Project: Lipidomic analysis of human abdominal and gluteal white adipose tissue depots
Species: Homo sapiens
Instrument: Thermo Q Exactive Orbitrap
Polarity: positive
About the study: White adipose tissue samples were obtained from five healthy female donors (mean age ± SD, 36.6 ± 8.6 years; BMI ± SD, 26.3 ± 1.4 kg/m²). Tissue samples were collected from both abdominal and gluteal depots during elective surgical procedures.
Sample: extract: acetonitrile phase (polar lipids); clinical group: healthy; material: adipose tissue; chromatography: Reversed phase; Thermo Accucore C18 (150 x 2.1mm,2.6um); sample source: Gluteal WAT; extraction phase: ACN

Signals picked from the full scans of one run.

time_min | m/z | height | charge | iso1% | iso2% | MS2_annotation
3.46 | 378.249 | 1.2e6 | 1 | 25 | - |
3.46 | 804.403 | 1.0e6 | - | - | - |
3.46 | 814.518 | 9.7e5 | - | - | - |
3.46 | 836.505 | 6.7e5 | 1 | 46 | - |
3.51 | 362.226 | 8.7e5 | - | - | - |
3.51 | 480.309 | 7.8e5 | - | - | - | LPE 18:1, C23H46NO7P [M+H]+
3.51 | 275.259 | 7.4e5 | - | - | - |
3.51 | 259.155 | 6.7e5 | - | - | - | C13H23O5+
3.55 | 438.379 | 6.5e6 | 1 | 25 | 4 |
3.55 | 406.281 | 3.5e6 | 1 | 22 | - | C20H40NO7+
3.60 | 315.232 | 1.8e6 | - | - | - | C21H31O2+
3.60 | 730.462 | 1.2e6 | 1 | 42 | - |
3.60 | 654.333 | 8.2e5 | 1 | 43 | - |
3.64 | 394.353 | 2.0e6 | - | - | - | C21H48NO5+
3.64 | 315.253 | 7.7e5 | - | - | - | C18H35O4+
3.64 | 672.527 | 6.9e5 | 1 | 47 | - |
3.69 | 309.327 | 1.5e6 | - | - | - |
3.69 | 628.501 | 9.4e5 | 1 | 39 | 9 |
3.73 | 480.346 | 1.9e6 | 1 | 27 | - | C24H51NO6P+
3.78 | 485.361 | 6.8e6 | 1 | 33 | - |
3.78 | 427.358 | 3.8e6 | 1 | 33 | - |
3.78 | 508.437 | 1.8e6 | - | - | - |
3.78 | 445.369 | 1.6e6 | - | - | - | C29H49O3+
3.78 | 584.475 | 1.3e6 | 1 | 35 | 6 |
3.78 | 430.390 | 1.0e6 | - | - | - | C25H52NO4+
3.78 | 501.335 | 7.4e5 | - | - | - |
3.82 | 471.453 | 2.5e6 | 1 | 32 | - |
3.87 | 358.369 | 3.7e6 | 1 | 24 | - |
3.87 | 440.411 | 3.6e6 | 1 | 28 | - | C27H54NO3+
3.87 | 540.449 | 1.7e6 | 1 | 31 | 6 |
3.87 | 357.312 | 1.2e6 | - | - | - | C20H41N2O3+
3.91 | 438.299 | 8.8e5 | - | - | - | C21H45NO6P+
3.96 | 404.302 | 1.9e7 | 1 | 23 | 3 | C21H42NO6+
3.96 | 409.257 | 8.5e6 | 1 | 23 | - |
3.96 | 432.333 | 7.1e6 | 1 | 26 | - |
3.96 | 271.191 | 3.7e6 | 1 | 16 | - | C15H27O4+
3.96 | 425.231 | 3.3e6 | 1 | 21 | - |
3.96 | 496.422 | 2.2e6 | 1 | 27 | 5 |
4.09 | 515.291 | 4.3e6 | 1 | 26 | - |
4.09 | 452.396 | 3.6e6 | 1 | 26 | 4 |
4.09 | 263.009 | 8.0e5 | - | - | - |
4.18 | 300.290 | 3.6e6 | 1 | 19 | - | Palmitoylethanolamide, C18H37NO2 [M+H]+
4.18 | 408.369 | 1.2e6 | 1 | 23 | - |
4.22 | 430.390 | 1.2e6 | 1 | 26 | - |
4.22 | 583.416 | 9.2e5 | 1 | 45 | - |
4.36 | 554.178 | 9.1e5 | 1 | 47 | - |
4.40 | 515.291 | 5.3e6 | 1 | 25 | - |
4.40 | 532.318 | 1.3e6 | - | - | - |
4.45 | 383.205 | 5.2e6 | - | - | - |
4.54 | 728.486 | 9.9e5 | - | - | - |
4.54 | 733.441 | 9.9e5 | - | - | - |
4.54 | 749.415 | 8.2e5 | - | - | - |
4.58 | 524.373 | 6.0e6 | 1 | 29 | 5 | LPC 18:0, C26H54NO7P [M+H]+
4.67 | 364.343 | 7.5e5 | 1 | 20 | - |
4.72 | 692.310 | 2.5e6 | 1 | 32 | - |
4.72 | 697.266 | 8.6e5 | - | - | - |
4.72 | 720.342 | 7.0e5 | - | - | - |
4.76 | 482.326 | 8.0e5 | - | - | - |
4.85 | 499.485 | 5.6e6 | 1 | 33 | 5 | C30H63N2O3+
4.89 | 738.389 | 7.0e5 | - | - | - |
4.89 | 717.460 | 6.9e5 | - | - | - |
4.94 | 902.396 | 2.7e6 | 1 | 57 | - |
4.94 | 885.369 | 1.2e6 | 1 | 59 | - |
4.98 | 362.298 | 2.3e6 | 2 | 48 | - |
4.98 | 723.590 | 1.1e6 | 1 | 47 | 10 |
5.07 | 340.285 | 3.4e6 | 2 | 43 | - |
5.07 | 468.359 | 1.5e6 | 1 | 38 | - |
5.07 | 679.563 | 9.5e5 | 1 | 46 | - |
5.16 | 725.522 | 7.6e5 | 2 | 82 | - |
5.20 | 692.310 | 4.0e6 | 1 | 34 | - |
5.20 | 697.266 | 1.7e6 | - | - | - |
5.20 | 703.509 | 1.1e6 | 2 | 69 | - |
5.20 | 720.342 | 9.9e5 | - | - | - |
5.25 | 468.442 | 1.6e6 | 1 | 36 | - |
5.25 | 681.496 | 1.2e6 | 2 | 71 | - |
5.29 | 659.483 | 1.6e6 | 2 | 68 | - |
5.33 | 565.405 | 2.5e6 | - | - | - | C40H53O2+
5.33 | 628.196 | 1.5e6 | 1 | 46 | 36 |
5.38 | 637.470 | 1.7e6 | 2 | 70 | - |
5.42 | 615.457 | 1.7e6 | 2 | 78 | - |
5.47 | 284.295 | 1.4e6 | 1 | 22 | - |
5.47 | 566.410 | 1.0e6 | - | - | - |
5.47 | 568.428 | 8.4e5 | 1 | 44 | - |
5.51 | 328.322 | 2.2e6 | 1 | 20 | - |
5.51 | 593.444 | 1.9e6 | 2 | 70 | - |
5.51 | 463.319 | 9.3e5 | - | - | - |
5.51 | 567.420 | 9.0e5 | - | - | - |
5.55 | 571.430 | 1.8e6 | 2 | 67 | - |
5.60 | 413.267 | 1.5e7 | 1 | 26 | 4 |
5.60 | 436.343 | 1.1e7 | 1 | 29 | 4 | C26H46NO4+
5.60 | 540.427 | 3.6e6 | 1 | 34 | - | C31H58NO6+
5.60 | 429.241 | 3.2e6 | 1 | 26 | 7 |
5.60 | 549.417 | 1.7e6 | 2 | 61 | - |
5.64 | 527.404 | 1.6e6 | 2 | 59 | - |
5.69 | 391.285 | 2.2e7 | 1 | 26 | - |
5.69 | 361.223 | 4.6e6 | - | - | - | Tributyl citrate, C18H32O7 [M+H]+
5.69 | 279.160 | 1.1e6 | 1 | 19 | - | C16H23O4+
5.73 | 510.453 | 1.5e6 | 1 | 36 | - |
5.73 | 505.391 | 1.1e6 | 2 | 58 | - |
5.73 | 476.330 | 1.1e6 | 1 | 34 | - |
5.73 | 554.479 | 8.0e5 | 1 | 36 | - |
5.73 | 459.303 | 7.6e5 | 1 | 32 | - |
5.78 | 371.316 | 1.0e7 | 1 | 23 | 3 | Di(2-ethylhexyl) adipate, C22H42O4 [M+H]+
5.78 | 388.343 | 1.4e6 | 1 | 23 | - | C22H42O4 [M+NH4]+
5.82 | 393.298 | 7.2e6 | 1 | 23 | 3 |
5.82 | 416.374 | 4.7e6 | 1 | 26 | - |
5.82 | 527.516 | 8.8e5 | 1 | 38 | - |
5.82 | 483.378 | 8.7e5 | 2 | 59 | - |
5.82 | 409.272 | 7.0e5 | - | - | - |
5.86 | 451.319 | 4.2e7 | 1 | 26 | 4 |
5.86 | 473.301 | 2.1e7 | 1 | 26 | 4 |
5.86 | 496.377 | 1.6e7 | 1 | 28 | 4 |
5.86 | 489.275 | 1.7e6 | - | - | - |
5.86 | 482.361 | 1.3e6 | - | - | - |
5.86 | 499.297 | 1.2e6 | - | - | - |
5.86 | 522.374 | 1.0e6 | - | - | - |
5.86 | 477.316 | 6.7e5 | - | - | - |
6.04 | 463.379 | 1.4e6 | - | - | - | C29H51O4+
6.04 | 504.361 | 1.0e6 | 1 | 29 | 7 |
6.13 | 934.642 | 2.8e6 | 1 | 63 | 21 |
6.13 | 955.572 | 1.4e6 | 1 | 60 | - |
6.13 | 939.598 | 1.0e6 | 1 | 59 | - |
6.18 | 368.426 | 3.3e6 | 1 | 25 | 4 |
6.22 | 702.215 | 1.2e6 | 1 | 66 | 46 |
6.31 | 354.301 | 1.7e6 | 2 | 52 | - |
6.31 | 376.315 | 1.0e6 | 2 | 51 | - |
6.44 | 822.483 | 6.6e5 | - | - | - |
6.49 | 565.405 | 2.9e6 | 1 | 42 | - | Canthaxanthin (Euglenanone), C40H52O2 [M+H]+
6.49 | 441.298 | 2.0e6 | 1 | 27 | - |
6.49 | 464.375 | 1.0e6 | 1 | 36 | 5 |
6.53 | 419.316 | 1.5e6 | 1 | 28 | 3 | C26H43O4+
6.57 | 503.330 | 1.8e6 | 1 | 32 | - |
6.57 | 548.388 | 1.0e6 | - | - | - |
6.80 | 312.327 | 9.7e5 | 1 | 22 | - |
6.80 | 509.325 | 6.8e5 | - | - | - |
6.93 | 338.342 | 4.0e6 | 1 | 22 | - | C22H44NO+
6.93 | 455.314 | 8.3e5 | 1 | 30 | - |
6.93 | 360.324 | 7.3e5 | - | - | - |
6.93 | 433.332 | 7.2e5 | 1 | 25 | - |
7.02 | 493.351 | 2.5e6 | 1 | 30 | 5 |
7.02 | 516.427 | 2.0e6 | 1 | 33 | 6 | C29H54O6 [M+NH4]+
7.06 | 488.396 | 3.3e6 | 1 | 29 | - |
7.15 | 552.198 | 1.2e6 | 1 | 46 | 30 |
7.19 | 568.459 | 2.1e6 | 1 | 36 | - | C33H62NO6+
7.19 | 673.530 | 1.0e6 | 1 | 41 | - | SM 32:2;O2, C37H73N2O6P [M+H]+
7.19 | 776.234 | 8.7e5 | 1 | 70 | 59 |
7.37 | 492.406 | 2.1e6 | 1 | 34 | 6 |
7.41 | 447.348 | 3.5e6 | 1 | 31 | - |
7.46 | 469.330 | 5.2e6 | 1 | 32 | 5 |
7.46 | 485.304 | 1.2e6 | 1 | 28 | 7 |
7.64 | 469.366 | 3.4e6 | 1 | 35 | - |
7.64 | 429.374 | 2.2e6 | 1 | 34 | 8 | C29H49O2+
7.64 | 448.392 | 8.1e5 | 1 | 31 | - |
7.91 | 483.346 | 6.4e5 | 1 | 31 | - |
8.13 | 540.427 | 8.3e5 | 1 | 33 | - |
8.17 | 516.427 | 7.5e6 | 1 | 33 | 6 | C29H54O6 [M+NH4]+
8.17 | 521.382 | 6.7e6 | 1 | 31 | 6 | C29H54O6 [M+Na]+
8.17 | 902.577 | 4.9e6 | 1 | 49 | 16 | PI 38:5, C47H81O13P [M+NH4]+
8.17 | 544.458 | 3.9e6 | 1 | 36 | 7 | C31H58O6 [M+NH4]+
8.17 | 876.561 | 2.7e6 | 1 | 51 | - |
8.17 | 537.356 | 2.2e6 | 1 | 31 | 8 |
8.17 | 907.532 | 1.1e6 | 1 | 51 | 15 | C47H81O13P [M+Na]+
8.17 | 885.550 | 8.0e5 | 1 | 49 | 15 | C47H81O13P [M+H]+
8.17 | 625.520 | 8.0e5 | 1 | 47 | - |
8.17 | 850.252 | 7.2e5 | 1 | 76 | 68 |
8.17 | 599.505 | 6.5e5 | - | - | - |
8.26 | 429.373 | 2.0e6 | 1 | 30 | 4 | C29H49O2+
8.30 | 626.217 | 1.6e6 | 1 | 58 | 45 |
8.39 | 678.508 | 1.4e6 | 1 | 41 | 11 | PC 28:0, C36H72NO8P [M+H]+
8.39 | 830.571 | 1.1e6 | 1 | 54 | - |
8.44 | 675.545 | 1.9e7 | 1 | 41 | 10 | SM 32:1;O2, C37H75N2O6P [M+H]+
8.44 | 704.523 | 5.2e6 | 1 | 42 | 10 | PC 30:1, C38H74NO8P [M+H]+
8.44 | 697.527 | 1.3e6 | 1 | 45 | 9 | C37H75N2NaO6P+
8.48 | 754.539 | 2.0e6 | 1 | 49 | - |
8.52 | 701.560 | 2.7e7 | 1 | 43 | 11 | SM 34:2;O2, C39H77N2O6P [M+H]+
8.52 | 553.391 | 2.4e6 | 1 | 30 | 5 |
8.52 | 760.513 | 2.3e6 | 1 | 41 | 9 | PS 34:2, C40H74NO10P [M+H]+
8.52 | 723.542 | 2.1e6 | 1 | 41 | 9 | C39H77N2NaO6P+
8.52 | 531.409 | 1.7e6 | 1 | 31 | - |
8.57 | 955.758 | 3.8e6 | 1 | 61 | 22 |
8.57 | 950.803 | 2.2e6 | 1 | 62 | 22 |
8.57 | 933.776 | 1.1e6 | 1 | 55 | 17 |
8.66 | 730.539 | 1.3e7 | 1 | 45 | 12 | C40H77NO8P+
8.70 | 752.521 | 7.9e5 | 1 | 44 | - | C40H76NO8P [M+Na]+
8.75 | 756.554 | 2.4e7 | 1 | 46 | 12 |
8.75 | 806.570 | 5.1e6 | 1 | 51 | 15 | PC 38:6, C46H80NO8P [M+H]+
8.75 | 792.577 | 6.9e5 | 1 | 48 | - | C42H83NO10P+
8.79 | 786.528 | 1.4e6 | 1 | 47 | 12 | PS 36:3, C42H76NO10P [M+H]+
8.79 | 1194.820 | 1.1e6 | 1 | 73 | - |
8.88 | 759.590 | 1.8e6 | 1 | 45 | - |
8.88 | 570.548 | 7.7e5 | 1 | 38 | - |
8.98 | 780.555 | 7.7e6 | 1 | 48 | - | C44H78NO8P [M+H]+
8.98 | 677.560 | 6.6e5 | 1 | 40 | - |
9.11 | 689.560 | 1.1e7 | 1 | 43 | 10 |
9.11 | 692.524 | 9.9e5 | 1 | 42 | 10 | PC 29:0, C37H74NO8P [M+H]+
9.11 | 711.542 | 7.6e5 | 1 | 44 | - |
9.16 | 718.539 | 3.8e6 | 1 | 43 | 10 |
9.16 | 768.555 | 2.0e6 | 1 | 48 | - |
9.29 | 836.545 | 1.7e6 | 1 | 55 | - | C46H78NO10P [M+H]+
9.38 | 904.591 | 3.1e7 | 1 | 52 | 16 |
9.38 | 744.554 | 1.2e7 | 1 | 46 | 13 | C41H78NO8P [M+H]+
9.38 | 909.546 | 6.7e6 | 1 | 54 | 17 |
9.38 | 627.535 | 6.4e6 | 1 | 43 | 10 |
9.38 | 740.559 | 6.0e6 | 1 | 48 | - | PC O-34:4, C42H78NO7P [M+H]+
9.38 | 887.565 | 5.8e6 | 1 | 50 | 16 |
9.38 | 832.585 | 2.8e6 | 1 | 55 | - | PC 40:7, C48H82NO8P [M+H]+
9.38 | 931.528 | 2.5e6 | 1 | 57 | 17 |
9.38 | 770.569 | 2.4e6 | 1 | 47 | 11 | C43H80NO8P [M+H]+
9.38 | 766.535 | 1.9e6 | 1 | 43 | - |
9.38 | 778.536 | 1.7e6 | 1 | 48 | - | C42H78NO8P [M+Na]+
9.38 | 804.552 | 9.7e5 | 1 | 45 | - |
9.38 | 999.517 | 7.3e5 | 1 | 51 | - |
9.38 | 714.544 | 6.8e5 | 1 | 45 | - |
9.42 | 544.458 | 1.4e7 | 1 | 35 | 7 | C31H58O6 [M+NH4]+
9.42 | 806.570 | 8.9e6 | 1 | 49 | - | PC 38:6, C46H80NO8P [M+H]+
9.42 | 828.551 | 1.2e6 | 1 | 53 | - |
9.42 | 355.284 | 9.8e5 | 1 | 22 | - | C21H39O4+
9.47 | 549.413 | 8.8e6 | 1 | 35 | 6 | C31H58O6 [M+Na]+
9.47 | 572.489 | 4.4e6 | 1 | 35 | 8 |
9.47 | 565.387 | 2.5e6 | 1 | 35 | 8 |
9.47 | 547.400 | 1.3e6 | 1 | 35 | - |
9.47 | 569.382 | 1.2e6 | 1 | 35 | - |
9.51 | 762.529 | 4.8e6 | 1 | 45 | - | C40H77NO10P+
9.51 | 790.575 | 2.1e6 | 1 | 51 | - | PC O-38:7, C46H80NO7P [M+H]+
9.51 | 700.235 | 1.6e6 | 1 | 62 | 51 |
9.51 | 784.511 | 8.4e5 | 1 | 49 | - |
9.56 | 764.560 | 6.5e6 | 1 | 51 | - | PC O-36:6, C44H78NO7P [M+H]+
9.60 | 812.544 | 4.9e6 | 1 | 49 | 14 |
9.60 | 838.560 | 1.3e6 | 1 | 52 | 13 |
9.60 | 536.166 | 1.0e6 | 1 | 49 | 29 |
9.60 | 834.526 | 8.4e5 | 1 | 49 | - |
9.65 | 452.363 | 9.7e5 | - | - | - |
9.65 | 430.381 | 9.6e5 | - | - | - |
9.74 | 764.523 | 1.3e6 | 1 | 54 | - | C43H75NO8P+
9.74 | 752.558 | 1.2e6 | 1 | 77 | - | C43H79NO7P+
9.74 | 793.593 | 1.2e6 | - | - | - |
9.78 | 782.569 | 2.1e8 | 1 | 49 | - |
9.78 | 808.584 | 4.4e7 | 1 | 54 | - |
9.78 | 706.538 | 4.2e7 | 1 | 42 | 10 | PC 30:0, C38H76NO8P [M+H]+
9.78 | 788.543 | 2.9e7 | 1 | 48 | 11 | C42H79NO10P+
9.78 | 804.551 | 2.8e7 | 1 | 46 | - |
9.78 | 754.536 | 2.5e7 | 1 | 47 | - |
9.78 | 830.567 | 6.9e6 | 1 | 48 | - |
9.78 | 728.520 | 5.9e6 | 1 | 44 | - |
9.78 | 810.526 | 4.8e6 | 1 | 42 | - | C42H78NNaO10P+
9.78 | 770.510 | 2.1e6 | 1 | 42 | 20 | C43H74NNaO7P+
9.78 | 779.543 | 1.5e6 | 2 | 99 | - |
9.78 | 832.508 | 1.1e6 | 1 | 38 | - |
9.78 | 729.568 | 9.8e5 | - | - | - |
9.78 | 732.608 | 9.0e5 | - | - | - |
9.78 | 792.550 | 9.0e5 | 2 | 71 | - |
9.78 | 755.037 | 7.5e5 | - | - | - |
9.83 | 703.575 | 2.4e8 | 1 | 44 | 11 |
9.83 | 732.554 | 1.9e8 | 1 | 46 | 11 |
9.83 | 725.557 | 3.9e7 | 1 | 44 | 10 |
9.83 | 738.646 | 2.0e7 | 1 | 45 | 11 |
9.83 | 760.628 | 3.3e6 | 1 | 40 | 11 | C43H87NO7P+
9.83 | 822.523 | 2.6e6 | 1 | 50 | 18 |
9.83 | 793.546 | 2.6e6 | 1 | 45 | 13 |
9.83 | 872.538 | 2.3e6 | 1 | 54 | - |
9.83 | 748.527 | 2.2e6 | 1 | 42 | 14 | C43H75NO7P+
9.83 | 834.601 | 1.9e6 | 1 | 43 | - | PC 40:6, C48H84NO8P [M+H]+
9.83 | 820.525 | 1.8e6 | 1 | 56 | - |
9.83 | 765.054 | 1.7e6 | 1 | 52 | - |
9.83 | 740.045 | 1.6e6 | 1 | 36 | - |
9.83 | 782.510 | 1.2e6 | 1 | 65 | - |
9.83 | 726.058 | 1.0e6 | - | - | - |
9.83 | 805.052 | 9.0e5 | - | - | - |
9.83 | 737.640 | 8.2e5 | - | - | - |
9.83 | 744.495 | 6.8e5 | 1 | 45 | - |
9.87 | 722.512 | 3.6e6 | 1 | 48 | - | C41H73NO7P+
9.87 | 906.606 | 7.3e5 | - | - | - |
9.92 | 385.347 | 9.2e5 | 1 | 31 | - |
9.96 | 806.566 | 2.0e7 | 1 | 46 | - |
9.96 | 729.592 | 5.9e6 | 1 | 44 | 11 | SM 36:2;O2, C41H81N2O6P [M+H]+
9.96 | 874.555 | 2.0e6 | 1 | 49 | 21 |
9.96 | 728.562 | 1.5e6 | - | - | - | C41H78NO7P [M+H]+
9.96 | 816.591 | 1.4e6 | 1 | 54 | - |
9.96 | 536.504 | 1.2e6 | - | - | - |
9.96 | 558.487 | 9.8e5 | 1 | 42 | - |
9.96 | 751.572 | 9.4e5 | 1 | 55 | - | C41H81N2O6P [M+Na]+
9.96 | 784.525 | 7.8e5 | - | - | - |
9.96 | 784.660 | 7.7e5 | - | - | - |
10.01 | 784.584 | 1.4e8 | 1 | 48 | 13 |
10.01 | 790.575 | 4.9e6 | 1 | 53 | - | PC O-38:7, C46H80NO7P [M+H]+
10.01 | 754.574 | 1.1e6 | - | - | - |
10.01 | 753.055 | 1.0e6 | - | - | - |
10.05 | 758.570 | 5.1e8 | 1 | 47 | 12 | C42H81NO8P+
10.05 | 848.539 | 7.4e6 | 1 | 53 | 14 |
10.05 | 766.538 | 4.6e6 | 1 | 61 | - | C43H77NO8P+
10.05 | 796.525 | 4.2e6 | 1 | 49 | 18 | C42H80KNO8P+
10.05 | 794.061 | 2.4e6 | 2 | 54 | - |
10.05 | 769.561 | 2.2e6 | 2 | 101 | - |
10.05 | 865.529 | 1.8e6 | 1 | 50 | 18 |
10.05 | 838.559 | 1.2e6 | 1 | 46 | - |
10.05 | 916.527 | 9.5e5 | 1 | 53 | 17 |
10.05 | 710.514 | 8.3e5 | - | - | - |
10.09 | 780.551 | 6.7e7 | 1 | 47 | - | C42H80NNaO8P+
10.09 | 740.524 | 9.4e6 | 1 | 49 | - | C41H75NO8P+
10.09 | 814.559 | 7.0e6 | 1 | 51 | - |
10.09 | 781.053 | 5.7e6 | 1 | 24 | 16 |
10.09 | 758.514 | 3.0e6 | 1 | 47 | 13 |
10.09 | 690.508 | 1.5e6 | 1 | 35 | - |
10.09 | 836.542 | 1.3e6 | 1 | 42 | - |
10.09 | 838.509 | 9.3e5 | 1 | 65 | 47 |
10.09 | 698.511 | 7.6e5 | 1 | 34 | - |
10.14 | 762.505 | 1.1e6 | 1 | 47 | - |
10.14 | 776.543 | 6.3e5 | 1 | 51 | 14 |
10.18 | 717.591 | 2.1e6 | 1 | 47 | 11 | SM 35:1;O2, C40H81N2O6P [M+H]+
10.23 | 797.587 | 1.2e6 | - | - | - |
10.27 | 730.575 | 6.8e5 | 1 | 57 | - |
10.32 | 810.600 | 1.2e7 | 1 | 50 | 13 | PC 38:4, C46H84NO8P [M+H]+
10.32 | 832.583 | 1.6e6 | 1 | 51 | - | C46H84NO8P [M+Na]+
10.32 | 774.544 | 1.3e6 | 1 | 50 | - |
10.36 | 716.524 | 6.6e6 | 1 | 44 | 10 | C39H74NO8P [M+H]+
10.36 | 814.572 | 4.9e6 | 1 | 51 | - |
10.36 | 748.529 | 4.8e6 | 1 | 47 | - |
10.36 | 738.506 | 7.9e5 | 1 | 41 | - | C39H74NNaO8P+
10.36 | 509.505 | 7.2e5 | 1 | 31 | - |
10.36 | 770.511 | 6.8e5 | 1 | 53 | - |
10.41 | 753.614 | 1.4e8 | 1 | 45 | 11 |
10.41 | 792.590 | 3.0e7 | 1 | 49 | - | C46H83NO7P+
10.41 | 775.595 | 2.0e7 | 1 | 45 | 11 |
10.41 | 752.608 | 9.1e6 | - | - | - |
10.41 | 843.583 | 2.5e6 | 1 | 45 | 15 |
10.41 | 856.544 | 1.1e6 | 1 | 47 | - |
10.41 | 804.528 | 8.3e5 | 1 | 35 | - |
10.45 | 766.575 | 1.0e8 | 1 | 48 | - | C44H81NO7P+
10.45 | 788.556 | 1.8e7 | 1 | 48 | - |
10.45 | 772.585 | 1.2e7 | 1 | 45 | 24 | C43H82NO8P [M+H]+
10.45 | 705.591 | 8.8e6 | 1 | 44 | 11 |
10.45 | 690.544 | 8.2e6 | 1 | 42 | - | C38H77NO7P+
10.45 | 840.575 | 1.7e6 | 1 | 51 | 23 |
10.45 | 794.568 | 1.5e6 | - | - | - | C43H82NNaO8P+
10.45 | 818.605 | 1.4e6 | 1 | 52 | - |
10.45 | 727.573 | 1.3e6 | 1 | 47 | - | C39H81N2O6P [M+Na]+
10.45 | 753.671 | 7.0e5 | 1 | 44 | - |
10.49 | 716.560 | 1.9e7 | 1 | 42 | - | PC O-32:2, C40H78NO7P [M+H]+
10.49 | 746.571 | 1.6e7 | 1 | 45 | 12 |
10.49 | 738.542 | 3.2e6 | 1 | 41 | - |
10.49 | 425.411 | 1.6e6 | 1 | 27 | - |
10.49 | 712.526 | 1.4e6 | 1 | 39 | - | C38H76NNaO7P+
10.54 | 720.555 | 8.9e6 | 1 | 45 | 11 | C39H79NO8P+
10.54 | 742.541 | 4.9e6 | 1 | 46 | - | C39H78NNaO8P+
10.54 | 796.584 | 2.8e6 | 1 | 56 | - | C45H83NO8P+
10.54 | 768.554 | 2.4e6 | 1 | 49 | - |
10.54 | 490.426 | 1.8e6 | 1 | 36 | - | alpha-TOCHOPHERYL ACETATE, C31H52O3 [M+NH4]+
10.58 | 794.605 | 3.2e7 | 1 | 50 | 11 | PC O-38:5, C46H84NO7P [M+H]+
10.58 | 816.588 | 4.9e6 | 1 | 49 | - |
10.58 | 717.592 | 3.8e6 | 1 | 38 | - |
10.58 | 436.343 | 1.1e6 | - | - | - |
10.58 | 780.632 | 6.6e5 | 1 | 54 | - |
10.63 | 820.621 | 1.0e6 | 1 | 64 | - |
10.67 | 774.254 | 9.7e5 | - | - | - |
10.67 | 775.254 | 8.6e5 | 1 | 79 | 33 |
10.72 | 742.576 | 1.5e8 | 1 | 48 | - |
10.72 | 768.590 | 6.0e7 | 1 | 48 | - | PC O-36:4, C44H82NO7P [M+H]+
10.72 | 750.544 | 2.8e7 | 1 | 49 | 13 | C43H77NO7P+
10.72 | 764.556 | 2.2e7 | 1 | 49 | - | C42H80NO7P [M+Na]+
10.72 | 772.527 | 3.3e6 | 1 | 47 | - |
10.72 | 798.599 | 1.4e6 | 1 | 49 | 14 | C45H84NO8P [M+H]+
10.72 | 832.545 | 1.1e6 | 1 | 54 | 18 |
10.72 | 794.509 | 1.1e6 | 1 | 46 | - |
10.72 | 711.568 | 9.2e5 | 1 | 47 | - |
10.76 | 724.529 | 8.0e7 | 1 | 46 | - | C41H75NO7P+
10.76 | 746.511 | 9.6e6 | 1 | 42 | - |
10.76 | 718.574 | 6.2e6 | 1 | 44 | 10 | PC O-32:1, C40H80NO7P [M+H]+
10.76 | 572.489 | 2.9e6 | 1 | 33 | 7 | TG 30:0, C33H62O6 [M+NH4]+
10.76 | 768.495 | 2.4e6 | 1 | 45 | - |
10.76 | 692.559 | 2.1e6 | 1 | 45 | 13 | PC O-30:0, C38H78NO7P [M+H]+
10.76 | 727.538 | 1.7e6 | - | - | - |
10.76 | 577.445 | 1.5e6 | 1 | 37 | - |
10.76 | 776.559 | 1.4e6 | 1 | 70 | - |
10.76 | 607.392 | 7.2e5 | - | - | - |
10.76 | 680.420 | 6.7e5 | - | - | - |
10.76 | 742.519 | 6.5e5 | - | - | - |
10.76 | 587.466 | 6.3e5 | 1 | 42 | - |
10.81 | 663.455 | 1.7e8 | 1 | 46 | 11 | Tris(2,4-di-tert-butylphenyl)phosphate, C42H63O4P [M+H]+
10.81 | 680.481 | 1.1e8 | 1 | 46 | 11 |
10.81 | 708.513 | 4.7e7 | 1 | 50 | 12 |
10.81 | 685.436 | 3.9e7 | 1 | 45 | 11 |
10.81 | 790.562 | 2.8e7 | 1 | 46 | - |
10.81 | 701.410 | 1.1e7 | 1 | 47 | 15 |
10.81 | 694.497 | 5.0e6 | 1 | 49 | 13 |
10.81 | 723.511 | 4.6e6 | - | - | - |
10.81 | 780.591 | 4.4e6 | 1 | 53 | - | C45H82NO7P [M+H]+
10.81 | 812.542 | 4.2e6 | 1 | 40 | - |
10.81 | 674.513 | 2.3e6 | 1 | 48 | 10 |
10.81 | 726.464 | 1.8e6 | 1 | 56 | 14 |
10.81 | 834.523 | 1.3e6 | 1 | 57 | - |
10.81 | 736.544 | 1.0e6 | 1 | 57 | - |
10.81 | 722.528 | 8.1e5 | - | - | - |
10.81 | 802.573 | 7.4e5 | 1 | 65 | - |
10.81 | 600.521 | 6.5e5 | 1 | 25 | - |
10.81 | 731.493 | 6.5e5 | - | - | - |
10.85 | 610.185 | 6.0e6 | 1 | 60 | 38 |
10.85 | 834.601 | 3.0e6 | 1 | 55 | - | PC 40:6, C48H84NO8P [M+H]+
10.89 | 770.605 | 2.8e7 | 1 | 47 | 10 |
10.98 | 726.540 | 1.0e7 | 1 | 44 | 12 | C41H76NO7P [M+H]+
10.98 | 748.525 | 1.4e6 | 1 | 43 | - |
